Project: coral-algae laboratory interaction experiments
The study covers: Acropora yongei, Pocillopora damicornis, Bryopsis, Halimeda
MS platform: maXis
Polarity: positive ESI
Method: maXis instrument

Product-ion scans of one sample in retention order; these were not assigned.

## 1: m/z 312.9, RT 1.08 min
140.9|355,
206.9|218,
247.9|215,
258.9|999,
259.9|329,
260.9|351,
261.0|211,
276.9|983,
282.9|234,
286.9|703,
294.9|621,
295.9|407,
296.9|244,
299.1|208

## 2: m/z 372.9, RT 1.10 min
224.9|234,
247.4|234,
265.9|255,
276.9|242,
281.8|251,
295.9|247,
313.9|247,
318.9|602,
319.9|360,
336.9|999,
336.9|276,
346.9|568,
354.9|506,
356.9|430

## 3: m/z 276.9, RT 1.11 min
116.9|422,
134.9|975,
139.0|230,
156.9|206,
162.9|203,
178.9|218,
194.9|311,
198.9|999,
199.9|212,
200.9|206,
216.9|915,
217.9|293,
226.4|212,
235.0|712

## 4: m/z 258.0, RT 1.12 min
90.6|396,
107.0|751,
116.0|758,
117.0|396,
125.0|617,
140.9|670,
158.9|623,
194.9|872,
198.9|778,
204.4|449,
212.9|496,
213.4|449,
216.9|999,
234.9|892

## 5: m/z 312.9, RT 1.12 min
216.4|208,
218.9|211,
224.9|482,
245.9|243,
251.9|296,
258.9|999,
260.9|419,
261.0|199,
276.9|854,
277.9|265,
278.9|277,
286.9|432,
294.9|300,
296.9|347

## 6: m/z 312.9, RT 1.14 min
140.9|258,
170.9|218,
224.9|318,
254.9|240,
258.9|968,
259.9|243,
260.9|224,
272.9|305,
276.9|999,
286.9|333,
286.9|209,
291.9|212,
294.9|644,
302.2|212

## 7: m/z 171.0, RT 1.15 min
89.0|380,
98.0|681,
107.0|472,
107.5|496,
108.0|496,
116.0|891,
116.9|999,
119.4|372,
120.9|418,
134.0|480,
134.9|604,
137.9|472,
155.5|441,
164.0|380

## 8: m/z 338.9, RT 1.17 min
152.5|416,
213.4|438,
233.9|445,
250.0|416,
261.9|430,
264.4|999,
269.4|445,
272.9|846,
281.9|569,
290.9|904,
305.9|533,
305.9|467,
329.9|430,
331.9|861

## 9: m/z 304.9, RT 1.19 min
134.9|383,
173.4|396,
202.9|383,
215.9|396,
224.9|422,
227.9|739,
236.6|435,
237.9|999,
245.9|642,
250.9|370,
255.9|525,
260.9|376,
262.9|389,
263.9|460

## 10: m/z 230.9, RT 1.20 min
67.4|446,
140.9|970,
146.9|402,
147.1|402,
153.0|417,
155.9|769,
166.4|467,
173.9|683,
178.9|639,
194.9|999,
194.9|496,
212.9|877,
221.9|431,
230.9|489

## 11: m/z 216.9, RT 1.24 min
130.1|372,
140.9|807,
147.9|372,
153.9|314,
155.9|616,
158.9|999,
170.5|337,
180.0|389,
182.9|621,
183.4|331,
184.4|331,
190.9|366,
198.9|343,
216.9|790

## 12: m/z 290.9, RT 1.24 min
91.0|508,
185.9|475,
216.4|450,
224.9|500,
225.9|483,
230.9|540,
233.9|639,
251.9|770,
252.4|557,
252.9|500,
258.0|999,
261.4|475,
261.9|459,
266.9|475

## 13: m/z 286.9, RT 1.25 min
134.9|999,
156.9|507,
193.2|401,
215.9|462,
216.9|787,
216.9|538,
217.9|462,
225.9|424,
226.4|424,
226.9|500,
227.9|545,
228.4|431,
228.9|401,
253.4|409

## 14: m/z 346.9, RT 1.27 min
174.9|543,
191.4|572,
194.9|572,
212.9|601,
216.4|543,
226.9|524,
234.8|553,
242.9|524,
243.4|640,
252.9|543,
260.9|562,
290.9|999,
303.9|562,
322.9|611

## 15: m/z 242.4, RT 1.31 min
136.9|429,
144.0|429,
171.1|456,
185.9|677,
194.9|623,
196.0|490,
198.9|623,
199.1|429,
212.9|650,
213.4|610,
213.9|456,
216.9|463,
222.4|630,
230.9|999

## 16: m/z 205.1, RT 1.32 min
118.1|485,
139.0|898,
146.0|492,
146.1|644,
147.0|507,
156.9|485,
157.0|709,
165.0|536,
167.0|565,
175.0|999,
175.0|594,
184.0|666,
185.0|514,
193.9|659

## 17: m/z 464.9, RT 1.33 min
263.9|486,
264.5|486,
274.9|681,
308.5|530,
318.9|495,
321.8|548,
323.8|495,
332.9|999,
350.9|840,
370.4|663,
375.1|495,
389.8|619,
392.8|628,
428.8|530

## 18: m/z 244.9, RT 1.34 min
122.0|373,
153.0|413,
155.1|373,
161.9|353,
163.9|366,
176.9|999,
177.4|333,
180.0|366,
186.4|506,
186.9|373,
195.9|340,
203.9|693,
213.9|340,
230.9|380

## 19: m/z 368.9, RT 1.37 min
181.0|490,
208.9|500,
274.0|663,
278.1|500,
280.4|527,
286.4|500,
298.9|500,
311.9|936,
311.9|500,
316.6|554,
319.9|999,
327.9|654,
329.9|572,
354.9|581

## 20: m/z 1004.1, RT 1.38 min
80.1|199,
225.7|177,
510.0|265,
666.0|164,
731.7|168,
858.0|230,
870.6|172,
884.5|168,
921.6|199,
922.0|150,
944.0|999,
944.1|230,
945.0|495,
945.0|190

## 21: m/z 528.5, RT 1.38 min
359.9|455,
397.4|482,
421.5|722,
425.0|642,
433.5|482,
434.0|571,
438.9|473,
442.5|571,
454.9|553,
468.8|518,
475.8|571,
485.1|518,
493.8|500,
494.9|999

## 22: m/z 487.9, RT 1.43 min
126.1|428,
296.5|451,
314.9|691,
328.4|473,
334.9|511,
343.3|421,
355.8|428,
392.8|871,
393.8|496,
410.8|496,
423.3|436,
428.9|999,
430.9|541,
457.3|481

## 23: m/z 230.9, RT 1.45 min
112.9|805,
146.9|622,
147.9|622,
155.9|979,
164.9|897,
173.9|693,
174.4|601,
175.0|601,
176.9|662,
194.9|999,
198.9|642,
201.0|642,
204.9|897,
230.9|693

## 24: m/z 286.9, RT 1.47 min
145.5|297,
151.9|286,
180.7|307,
215.9|286,
216.9|276,
227.9|567,
235.4|297,
237.9|999,
242.9|406,
244.4|281,
245.9|390,
252.9|276,
253.9|317,
263.9|421

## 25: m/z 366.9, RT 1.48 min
95.0|434,
247.3|427,
256.9|405,
269.9|500,
302.9|442,
309.9|434,
310.9|427,
315.9|999,
318.3|405,
321.4|420,
323.9|622,
325.8|405,
337.9|405,
350.9|463

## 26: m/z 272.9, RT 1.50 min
134.0|243,
173.9|236,
198.9|512,
199.9|236,
216.9|538,
221.9|330,
224.9|276,
235.0|999,
239.9|233,
240.6|276,
251.9|327,
252.9|258,
258.0|247,
260.9|370

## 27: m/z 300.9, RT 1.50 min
155.9|474,
178.9|278,
192.9|278,
194.9|999,
196.9|360,
206.9|319,
207.1|310,
233.9|424,
242.9|383,
243.9|319,
246.9|278,
260.9|452,
261.4|297,
271.4|283

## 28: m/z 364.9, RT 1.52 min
230.9|430,
255.4|290,
272.9|445,
278.9|310,
279.9|305,
290.9|425,
294.4|300,
298.4|275,
301.4|275,
305.9|999,
307.9|440,
315.9|370,
333.4|280,
347.2|340

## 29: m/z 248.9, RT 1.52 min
116.9|337,
128.9|260,
136.9|292,
138.0|281,
155.9|999,
156.0|260,
165.4|276,
166.9|281,
167.9|375,
168.9|298,
173.9|326,
178.9|298,
191.9|337,
212.9|287

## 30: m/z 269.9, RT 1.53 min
73.6|453,
123.9|445,
134.9|672,
135.9|470,
157.1|453,
165.4|512,
165.9|739,
196.9|470,
204.4|479,
207.4|462,
212.9|437,
212.9|999,
216.9|462,
241.4|520

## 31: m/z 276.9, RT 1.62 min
116.9|471,
153.0|408,
165.9|253,
181.0|338,
189.1|222,
193.9|264,
194.9|352,
198.9|999,
212.9|243,
216.9|299,
217.0|299,
224.9|218,
233.9|289,
235.0|528

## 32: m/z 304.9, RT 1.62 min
170.9|203,
206.9|210,
215.9|393,
217.4|190,
221.9|210,
227.9|999,
236.9|196,
237.9|491,
238.4|234,
245.9|369,
251.9|217,
260.9|203,
263.9|413,
283.9|190

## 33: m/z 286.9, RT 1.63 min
144.0|449,
194.9|432,
198.9|432,
200.9|449,
214.9|542,
216.9|440,
223.9|483,
225.9|474,
234.9|457,
237.9|999,
240.3|449,
244.9|500,
245.9|770,
258.9|584

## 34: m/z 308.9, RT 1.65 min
194.9|935,
207.9|638,
215.9|818,
215.9|659,
216.4|999,
221.9|627,
224.9|903,
236.9|691,
254.9|829,
254.9|648,
268.9|680,
273.9|627,
281.9|839,
290.9|648

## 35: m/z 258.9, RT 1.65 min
98.0|371,
113.2|272,
134.0|500,
139.2|209,
146.9|213,
181.4|257,
187.9|235,
194.9|691,
198.9|999,
209.0|209,
212.9|268,
216.9|422,
230.9|239,
235.0|290

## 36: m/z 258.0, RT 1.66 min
98.0|393,
98.5|393,
103.0|420,
107.5|386,
125.0|496,
158.9|400,
180.9|538,
184.9|469,
192.0|393,
194.9|792,
198.9|964,
200.9|613,
216.9|999,
244.0|475

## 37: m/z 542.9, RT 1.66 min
312.5|497,
330.5|416,
348.5|367,
350.9|486,
368.5|524,
377.5|508,
386.5|551,
392.8|491,
393.8|378,
410.8|529,
412.8|405,
428.9|999,
442.5|486,
446.9|383

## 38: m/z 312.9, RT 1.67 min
52.4|180,
215.9|219,
216.9|133,
235.9|133,
242.9|131,
245.9|143,
258.9|752,
260.9|143,
263.9|206,
276.9|999,
278.9|157,
286.9|266,
294.9|355,
294.9|212

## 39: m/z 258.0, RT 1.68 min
53.5|303,
98.0|353,
98.5|303,
107.0|497,
125.0|487,
158.9|343,
158.9|751,
194.9|935,
198.9|810,
200.9|467,
212.9|959,
216.9|999,
236.9|353,
254.9|333

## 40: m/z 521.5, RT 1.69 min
326.8|407,
422.3|407,
424.5|999,
430.5|407,
431.5|457,
433.0|400,
442.5|763,
451.5|407,
480.5|400,
499.0|578,
499.1|442,
499.5|514,
507.5|785,
510.0|400

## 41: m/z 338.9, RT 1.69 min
234.9|672,
252.4|579,
268.9|529,
269.9|579,
272.9|487,
273.4|546,
282.4|529,
291.9|487,
297.9|512,
299.9|672,
301.9|512,
308.9|537,
313.2|999,
321.4|487

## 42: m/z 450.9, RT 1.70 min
290.9|309,
295.2|455,
295.9|309,
301.8|288,
320.9|324,
333.5|298,
335.3|303,
359.5|356,
370.6|293,
396.9|502,
398.8|429,
412.8|288,
414.9|999,
420.8|319

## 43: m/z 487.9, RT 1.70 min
167.5|385,
314.9|447,
324.9|385,
332.9|695,
350.9|478,
360.9|428,
392.8|999,
393.8|552,
394.8|515,
410.8|875,
411.8|348,
428.9|614,
430.8|540,
434.8|422

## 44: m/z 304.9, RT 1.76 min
168.9|219,
191.9|256,
204.9|227,
206.9|252,
209.9|345,
213.9|235,
215.9|394,
227.9|430,
236.9|227,
237.9|999,
243.4|260,
245.9|528,
262.9|227,
265.9|227

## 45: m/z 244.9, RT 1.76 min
119.0|358,
139.0|386,
146.9|420,
156.9|420,
176.9|358,
177.9|448,
180.9|400,
182.5|482,
194.9|999,
195.9|448,
198.9|517,
208.0|448,
230.9|420,
239.9|400

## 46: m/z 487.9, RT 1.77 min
314.9|483,
332.9|609,
365.5|457,
369.9|417,
392.8|946,
396.1|423,
396.8|496,
410.8|999,
411.8|437,
412.8|536,
428.9|774,
429.9|437,
430.9|913,
446.9|450

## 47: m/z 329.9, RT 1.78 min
227.9|808,
246.9|733,
248.8|648,
248.9|680,
260.9|808,
264.4|850,
269.9|680,
272.4|627,
272.9|999,
281.9|701,
290.9|744,
295.0|638,
299.9|776,
300.5|659

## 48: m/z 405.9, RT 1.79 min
141.0|639,
214.9|599,
223.9|609,
293.9|579,
299.9|609,
300.9|999,
303.6|599,
309.9|569,
311.0|589,
316.9|699,
329.3|689,
332.9|589,
348.9|609,
368.9|609

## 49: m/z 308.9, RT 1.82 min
183.9|398,
221.9|674,
224.9|643,
233.9|447,
250.9|515,
251.4|441,
251.9|545,
261.9|466,
263.9|392,
267.9|392,
269.9|564,
272.9|545,
276.9|466,
290.9|999

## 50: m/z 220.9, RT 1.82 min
111.0|214,
116.9|379,
122.9|191,
134.9|999,
146.0|188,
147.9|210,
152.9|184,
153.0|191,
162.9|203,
171.0|184,
171.5|188,
174.4|218,
191.9|226,
201.0|191

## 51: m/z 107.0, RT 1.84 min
73.8|282,
84.9|999

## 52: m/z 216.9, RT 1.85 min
137.0|430,
139.0|460,
146.9|408,
155.9|759,
156.9|591,
156.9|416,
158.9|649,
162.9|481,
180.0|678,
182.9|438,
195.0|496,
198.9|999,
205.5|423,
216.9|846

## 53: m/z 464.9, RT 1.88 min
292.9|484,
294.4|468,
348.3|476,
350.9|507,
354.5|650,
355.1|507,
359.9|476,
360.6|500,
370.9|999,
371.9|500,
392.8|491,
392.9|476,
395.9|555,
410.9|507

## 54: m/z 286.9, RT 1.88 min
80.9|475,
158.4|475,
184.9|459,
194.0|459,
198.9|999,
207.9|467,
216.9|549,
227.9|934,
237.9|655,
240.9|467,
244.9|549,
245.9|631,
253.9|459,
269.9|459

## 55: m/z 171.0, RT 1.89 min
81.3|397,
89.0|757,
98.0|411,
103.0|463,
107.0|800,
116.0|595,
116.9|999,
118.9|624,
123.0|713,
123.5|419,
134.0|419,
136.9|478,
137.4|507,
159.0|397

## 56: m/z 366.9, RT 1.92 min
260.9|371,
264.4|377,
282.9|515,
282.9|390,
284.4|402,
290.3|578,
291.9|540,
305.9|999,
307.9|478,
311.9|415,
312.4|377,
315.9|402,
318.9|383,
320.9|515

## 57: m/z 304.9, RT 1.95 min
136.9|342,
153.9|326,
171.4|379,
194.4|337,
201.9|326,
227.9|999,
231.9|358,
237.9|395,
238.9|390,
245.9|534,
255.9|417,
263.9|315,
263.9|556,
274.6|310

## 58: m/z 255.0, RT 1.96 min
121.0|97,
140.9|187,
158.9|118,
165.9|213,
180.9|150,
186.9|85,
198.9|999,
199.9|158,
200.0|130,
200.9|159,
216.9|572,
217.9|142,
218.9|198,
235.0|273

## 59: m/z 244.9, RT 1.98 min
117.0|432,
147.4|412,
168.4|419,
169.4|380,
176.9|367,
177.9|361,
185.9|999,
186.4|490,
194.9|722,
198.9|354,
199.0|374,
212.9|406,
216.9|528,
232.9|393

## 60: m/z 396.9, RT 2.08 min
164.0|393,
261.0|347,
271.9|352,
279.9|399,
283.9|554,
308.2|352,
340.9|387,
346.9|999,
348.9|347,
354.9|439,
357.0|381,
359.9|387,
360.9|433,
377.9|554

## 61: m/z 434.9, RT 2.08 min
96.1|389,
260.2|456,
292.2|469,
304.4|409,
314.9|469,
322.9|402,
325.8|369,
332.9|516,
342.8|778,
350.9|999,
351.8|375,
378.9|456,
414.8|469,
416.8|429

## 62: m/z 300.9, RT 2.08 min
164.0|541,
194.9|999,
196.9|568,
203.1|605,
212.9|614,
214.5|568,
224.9|623,
242.9|541,
253.4|596,
261.4|999,
261.9|779,
274.4|550,
275.4|541,
282.9|605

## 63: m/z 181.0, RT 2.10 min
94.9|293,
100.9|220,
108.3|250,
111.5|314,
116.9|698,
117.9|233,
119.0|258,
121.0|999,
134.9|379,
135.0|233,
137.9|215,
139.0|435,
152.9|228,
176.0|258

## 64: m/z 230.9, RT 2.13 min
129.1|293,
140.9|489,
160.9|293,
164.9|434,
165.9|423,
166.0|315,
166.9|353,
168.9|386,
176.9|711,
176.9|516,
182.9|326,
183.9|310,
191.9|310,
194.9|999

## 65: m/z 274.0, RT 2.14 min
116.9|157,
134.9|296,
188.9|157,
191.9|167,
198.9|999,
202.0|172,
206.9|276,
215.9|207,
216.9|503,
217.9|258,
230.9|243,
234.9|341,
235.0|152,
253.0|157

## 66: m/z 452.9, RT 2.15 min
246.9|907,
281.9|513,
283.9|614,
289.4|578,
291.9|532,
293.9|513,
332.5|522,
333.4|541,
349.4|632,
353.5|495,
359.8|550,
382.8|568,
396.8|999,
398.8|752

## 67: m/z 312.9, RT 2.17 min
140.9|265,
178.9|220,
198.9|213,
208.9|238,
224.9|307,
233.9|458,
254.9|248,
258.9|559,
259.9|349,
276.9|999,
286.9|342,
286.9|276,
290.9|259,
294.9|381

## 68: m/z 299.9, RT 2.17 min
184.9|393,
194.9|634,
211.4|427,
212.9|999,
213.9|655,
216.9|407,
224.9|606,
225.4|400,
260.9|655,
263.4|496,
266.9|427,
270.0|489,
280.5|400,
292.9|455

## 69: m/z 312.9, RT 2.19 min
47.2|177,
203.9|156,
215.9|290,
243.4|179,
246.4|172,
258.9|999,
258.9|159,
259.9|453,
260.4|156,
276.9|935,
277.9|159,
278.9|315,
280.9|166,
294.9|497

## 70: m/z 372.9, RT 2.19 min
180.9|425,
285.8|390,
305.8|383,
318.9|858,
319.9|475,
325.1|411,
325.3|524,
336.9|999,
337.8|468,
338.9|383,
342.9|411,
346.9|730,
354.9|446,
355.9|638

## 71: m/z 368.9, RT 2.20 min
193.9|666,
197.4|611,
214.9|621,
241.9|633,
255.4|655,
273.9|688,
290.9|999,
302.9|788,
307.8|821,
325.2|655,
327.9|621,
335.9|633,
335.9|633,
336.9|877

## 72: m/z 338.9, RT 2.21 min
206.4|460,
221.4|415,
224.9|539,
255.4|460,
258.9|409,
260.9|415,
261.4|435,
265.9|415,
271.9|435,
272.4|396,
291.8|422,
291.9|999,
301.9|454,
321.4|551

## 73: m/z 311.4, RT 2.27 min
212.9|157,
215.9|224,
242.9|189,
250.9|136,
263.9|146,
268.9|132,
272.9|177,
276.9|999,
277.9|249,
288.9|173,
290.9|159,
294.9|315,
295.9|350,
296.9|142

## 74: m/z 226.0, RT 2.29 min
51.8|192,
59.0|245,
120.5|231,
139.0|430,
149.0|327,
150.1|203,
151.0|203,
157.0|331,
162.9|199,
164.9|203,
167.0|999,
168.0|281,
185.0|647,
219.9|210

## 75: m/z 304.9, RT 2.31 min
156.6|202,
173.9|212,
201.9|212,
208.9|196,
211.0|212,
227.9|438,
229.9|239,
237.9|999,
239.9|242,
245.9|335,
247.9|199,
251.9|292,
255.9|206,
262.4|266

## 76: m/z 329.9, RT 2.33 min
203.4|562,
204.0|582,
214.9|562,
245.9|747,
247.9|708,
250.9|708,
254.9|999,
263.9|718,
264.9|892,
270.9|815,
272.9|970,
274.4|592,
276.9|815,
291.4|630

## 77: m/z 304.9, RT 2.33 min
110.4|309,
115.5|303,
218.9|320,
219.1|309,
224.9|326,
225.4|354,
227.9|999,
228.9|701,
234.4|477,
243.4|348,
246.9|359,
252.9|320,
263.9|870,
281.9|348

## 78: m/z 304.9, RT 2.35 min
197.1|213,
209.9|216,
211.4|224,
215.9|213,
227.9|999,
235.2|231,
238.4|328,
238.4|382,
243.9|256,
245.9|746,
261.4|216,
263.9|758,
268.9|328,
281.9|220

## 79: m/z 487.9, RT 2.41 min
140.6|317,
270.9|317,
311.9|390,
332.9|427,
340.9|286,
348.9|286,
352.9|286,
365.5|297,
392.8|765,
410.8|999,
420.9|307,
428.9|453,
429.9|328,
438.8|307

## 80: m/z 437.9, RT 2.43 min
287.9|491,
305.4|614,
305.9|491,
315.6|540,
332.4|467,
332.9|614,
341.9|491,
342.9|679,
350.9|500,
352.8|516,
360.9|999,
367.9|712,
369.8|737,
378.9|524

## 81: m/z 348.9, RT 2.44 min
203.9|921,
205.4|530,
222.9|565,
233.9|921,
242.9|817,
243.9|565,
272.9|556,
281.9|582,
284.9|878,
290.9|999,
300.4|547,
302.9|921,
311.4|591,
321.9|608

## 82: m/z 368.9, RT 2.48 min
157.9|591,
166.9|989,
167.4|581,
184.9|612,
194.0|560,
195.9|560,
205.1|581,
252.9|571,
270.9|581,
283.4|662,
284.9|601,
295.9|673,
309.9|581,
336.9|999

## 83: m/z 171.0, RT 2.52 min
89.0|999,
98.0|400,
103.0|400,
107.0|999,
116.0|699,
116.5|435,
116.9|742,
118.9|442,
125.5|414,
134.5|435,
134.9|635,
138.0|542,
146.0|442,
152.9|492

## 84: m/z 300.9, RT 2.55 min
89.2|362,
140.9|337,
147.9|325,
191.4|462,
194.9|999,
206.9|643,
213.9|331,
215.9|562,
218.9|350,
250.9|337,
256.4|356,
263.9|356,
272.9|368,
282.9|387

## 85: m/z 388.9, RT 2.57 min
194.9|470,
215.9|552,
251.1|470,
274.9|447,
282.9|999,
297.9|485,
304.9|455,
314.8|500,
318.9|663,
323.2|537,
328.9|731,
336.9|611,
338.9|485,
347.8|447

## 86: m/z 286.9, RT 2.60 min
156.5|462,
186.1|487,
198.9|999,
207.9|537,
221.6|421,
225.4|421,
225.9|636,
226.9|537,
234.9|495,
234.9|487,
237.9|619,
245.9|603,
261.4|537,
284.9|570

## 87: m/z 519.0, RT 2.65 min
178.2|396,
377.5|661,
386.5|454,
409.5|415,
426.9|415,
427.8|415,
433.5|402,
435.8|428,
442.5|999,
458.8|460,
480.5|564,
498.5|954,
507.5|759,
507.5|584

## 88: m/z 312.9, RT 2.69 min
185.9|89,
224.9|135,
232.4|91,
234.9|165,
244.9|115,
253.4|91,
254.9|91,
258.9|179,
260.9|97,
276.9|999,
277.9|135,
294.9|491,
295.9|109,
296.9|150

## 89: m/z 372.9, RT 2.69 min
154.4|272,
180.9|268,
248.9|268,
294.9|294,
311.5|346,
318.9|661,
320.9|441,
336.9|566,
336.9|454,
337.9|260,
338.9|307,
346.9|783,
354.9|999,
355.9|272

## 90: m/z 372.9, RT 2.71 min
243.9|250,
255.9|375,
255.9|293,
291.4|258,
291.9|267,
300.9|263,
302.9|280,
317.4|280,
318.9|865,
320.9|375,
330.9|289,
336.9|435,
351.4|267,
354.9|999

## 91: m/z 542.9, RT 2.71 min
312.5|999,
321.5|526,
330.5|648,
368.5|490,
369.0|436,
377.5|733,
392.8|593,
394.8|418,
410.8|781,
429.9|502,
430.8|714,
442.5|490,
446.9|466,
453.3|424
